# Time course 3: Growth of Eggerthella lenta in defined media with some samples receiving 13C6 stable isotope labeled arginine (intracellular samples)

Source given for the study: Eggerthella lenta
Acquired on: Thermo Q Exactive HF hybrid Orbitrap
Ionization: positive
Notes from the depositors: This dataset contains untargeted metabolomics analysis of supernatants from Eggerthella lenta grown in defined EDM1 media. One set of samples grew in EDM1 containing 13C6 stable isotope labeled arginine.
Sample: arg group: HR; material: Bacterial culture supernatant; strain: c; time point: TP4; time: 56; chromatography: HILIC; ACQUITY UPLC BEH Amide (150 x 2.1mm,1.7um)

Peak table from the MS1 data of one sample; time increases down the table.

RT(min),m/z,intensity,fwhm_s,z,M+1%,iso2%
11.59,86.0601,4.4e5,10,-,-,-
11.59,74.0602,3.3e5,5,-,-,-
11.59,84.9598,3.3e5,21,-,-,-
11.59,196.1802,1.8e5,13,-,-,-
11.59,84.0445,1.8e5,49,-,-,-
11.59,215.1047,1.4e5,14,-,-,-
11.59,214.9773,1.2e5,11,-,-,-
11.59,78.0422,6.4e4,5,-,-,-
11.60,101.0792,1.6e5,34,-,-,-
11.60,214.0487,1.0e5,16,-,-,-
11.60,214.1327,8.8e4,9,-,-,-
11.60,198.1959,7.6e4,9,-,-,-
11.60,196.1191,6.2e4,19,-,-,-
11.61,88.0758,2.7e5,5,-,-,-
11.61,213.2129,1.7e5,7,-,-,-
11.61,215.1510,5.2e4,57,-,-,-
11.63,77.0374,8.5e4,7,-,-,-
11.64,70.0653,2.3e5,5,-,-,-
11.64,214.1267,9.2e4,9,-,-,-
11.65,214.1296,6.8e4,4,-,-,-
11.65,214.2036,6.0e4,7,-,-,-
11.65,195.1232,4.7e4,9,-,-,-
11.65,146.0601,4.1e4,16,-,-,-
11.66,230.0857,4.3e4,18,-,-,-
11.66,73.0889,4.1e4,5,-,-,-
11.67,74.0602,4.6e5,11,-,-,-
11.67,214.0570,1.2e5,6,-,-,-
11.67,78.0423,6.8e4,7,-,-,-
11.67,215.0343,4.5e4,15,-,-,-
11.68,105.0449,2.3e5,11,-,-,-
11.68,214.0534,8.0e4,6,-,-,-
11.68,228.2318,4.4e4,5,-,-,-
11.70,70.0653,2.0e5,5,-,-,-
11.70,84.0809,1.9e5,29,-,-,-
11.71,95.0493,7.2e5,7,-,-,-
11.71,88.0758,2.4e5,4,-,-,-
11.71,198.1769,2.2e5,5,-,-,-
11.71,196.1803,1.7e5,9,-,-,-
11.71,215.1053,1.2e5,3,-,-,-
11.71,96.0445,9.5e4,67,-,-,-
11.72,213.9758,6.3e4,38,-,-,-
11.76,195.1229,4.7e4,11,-,-,-
11.77,214.0674,3.1e5,13,-,-,-
11.77,88.0758,3.0e5,11,-,-,-
11.77,198.1769,2.3e5,7,-,-,-
11.77,106.0498,4.1e4,9,-,-,-
11.78,95.0492,7.1e5,10,-,-,-
11.78,105.0449,2.4e5,4,-,-,-
11.78,159.0267,6.1e4,18,-,-,-
11.79,60.0446,5.5e5,18,-,-,-
11.79,214.1484,3.8e5,14,-,-,-
11.79,61.0399,3.2e5,8,-,-,-
11.79,214.1294,7.1e4,7,-,-,-
11.79,403.2335,6.1e4,16,-,-,-
11.79,214.2110,5.8e4,14,-,-,-
11.79,220.1706,5.2e4,36,-,-,-
11.79,118.0885,4.1e4,9,-,-,-
11.80,70.0653,2.3e5,13,-,-,-
11.80,120.0657,2.2e5,28,-,-,-
11.80,114.0663,1.4e5,19,-,-,-
11.80,196.1511,6.2e4,13,-,-,-
11.81,117.0740,8.9e4,17,-,-,-
11.81,195.1231,4.7e4,10,-,-,-
11.82,215.0775,5.5e4,11,-,-,-
11.85,213.9695,5.4e4,7,-,-,-
11.86,214.0500,1.2e5,5,-,-,-
11.87,61.0399,3.4e5,4,-,-,-
11.87,74.0601,3.1e5,5,-,-,-
11.87,214.1260,9.5e4,5,-,-,-
11.89,214.1367,7.5e4,12,-,-,-
11.89,232.1148,6.9e4,5,-,-,-
11.89,219.0482,6.9e4,26,-,-,-
11.92,213.9726,4.4e4,4,-,-,-
11.94,196.1615,2.1e5,5,-,-,-
11.94,214.0523,8.7e4,5,-,-,-
11.95,84.0809,1.2e5,3,-,-,-
11.97,214.0570,1.2e5,5,-,-,-
11.98,105.0448,2.4e5,12,-,-,-
